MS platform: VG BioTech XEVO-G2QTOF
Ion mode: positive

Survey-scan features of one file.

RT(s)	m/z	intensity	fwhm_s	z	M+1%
392	553.242	2.6e2	3	-	-
393	455.276	2.8e2	4	-	-
393	139.985	1.5e2	2	-	-
393	283.169	3.8e2	3	-	-
393	163.037	1.2e2	3	-	-
393	253.185	1.2e2	1	-	-
393	436.254	1.8e2	1	-	-
393	516.329	1.5e2	2	-	-
393	128.952	1.5e2	2	-	-
393	293.209	1.4e2	3	-	-
393	509.226	1.3e2	3	-	-
393	488.304	2.4e2	3	-	-
393	553.251	2.3e2	2	-	-
394	453.269	3.4e2	2	-	-
394	125.098	1.6e2	2	-	-
394	102.032	2.0e2	2	-	-
394	184.985	3.5e2	6	-	-
394	471.276	3.1e2	2	-	-
394	472.278	1.6e2	3	-	-
394	437.273	1.5e2	2	-	-
395	153.127	2.7e2	1	-	-
395	90.506	2.5e2	2	-	-
395	186.957	1.9e2	3	-	-
395	552.294	1.4e2	4	-	-
395	186.979	1.6e2	2	-	-
395	246.154	1.3e2	1	-	-
395	130.049	2.3e2	5	-	-
395	471.267	1.7e2	1	-	-
395	158.002	1.5e2	2	-	-
396	223.988	1.3e2	2	-	-
396	130.966	2.9e2	2	-	-
396	182.964	1.8e2	2	-	-
396	169.977	3.2e2	11	-	-
397	91.504	1.5e2	2	-	-
397	149.931	1.3e2	2	-	-
397	90.507	3.0e2	2	-	-
397	469.261	2.1e2	2	-	-
398	165.981	1.3e2	1	-	-
398	111.522	2.3e2	3	-	-
398	102.034	1.6e2	3	-	-
398	89.508	1.2e2	3	-	-
398	293.210	1.8e2	1	-	-
399	365.148	2.2e2	3	-	-
399	552.226	2.0e2	2	-	-
399	488.310	1.6e2	4	-	-
399	533.212	4.0e2	3	-	-
399	451.251	2.8e2	2	-	-
399	186.957	2.0e2	2	-	-
399	142.125	1.6e2	6	-	-
399	452.248	1.5e2	1	-	-
399	507.213	1.2e2	2	-	-
399	267.185	1.2e2	2	-	-
399	185.152	1.2e2	2	-	-
399	451.243	2.5e2	2	-	-
399	453.268	1.8e2	5	-	-
399	435.255	1.7e2	2	-	-
399	516.332	1.6e2	3	-	-
399	171.149	1.5e2	3	-	-
399	148.059	1.2e2	6	-	-
400	471.274	1.8e2	1	-	-
400	182.983	1.1e2	3	-	-
400	163.038	1.7e2	1	-	-
400	139.110	1.7e2	5	-	-
400	130.049	1.7e2	3	-	-
400	223.990	1.2e2	2	-	-
400	453.261	2.3e2	3	-	-
400	381.140	2.3e2	5	-	-
400	154.988	1.3e2	2	-	-
400	488.291	1.3e2	3	-	-
400	90.510	1.2e2	4	-	-
401	486.286	1.3e2	4	-	-
402	110.021	3.0e2	3	-	-
402	199.171	1.5e2	5	-	-
402	141.984	1.3e2	4	-	-
403	111.521	2.5e2	5	-	-
404	787.310	3.0e2	5	-	-
404	403.157	2.7e2	2	-	-
404	406.287	2.5e2	5	-	-
404	423.661	1.3e2	3	-	-
404	186.954	1.3e2	3	-	-
404	441.304	2.5e2	2	-	-
404	442.302	1.1e2	2	-	-
405	405.290	2.1e2	2	-	-
405	517.236	1.7e2	3	-	-
406	536.315	2.1e2	2	-	-
406	183.135	1.5e2	2	-	-
406	188.960	1.4e2	4	-	-
406	111.519	1.6e2	8	-	-
406	517.229	1.7e2	2	-	-
406	169.091	1.3e2	3	-	-
406	535.232	1.3e2	4	-	-
406	171.138	1.4e2	2	-	-
406	186.983	1.2e2	4	-	-
407	142.122	2.8e2	6	-	-
407	153.127	1.8e2	3	-	-
407	265.167	1.6e2	1	-	-
407	149.132	1.2e2	3	-	-
407	91.505	1.9e2	1	-	-
407	169.082	1.9e2	2	-	-
407	182.986	1.2e2	2	-	-
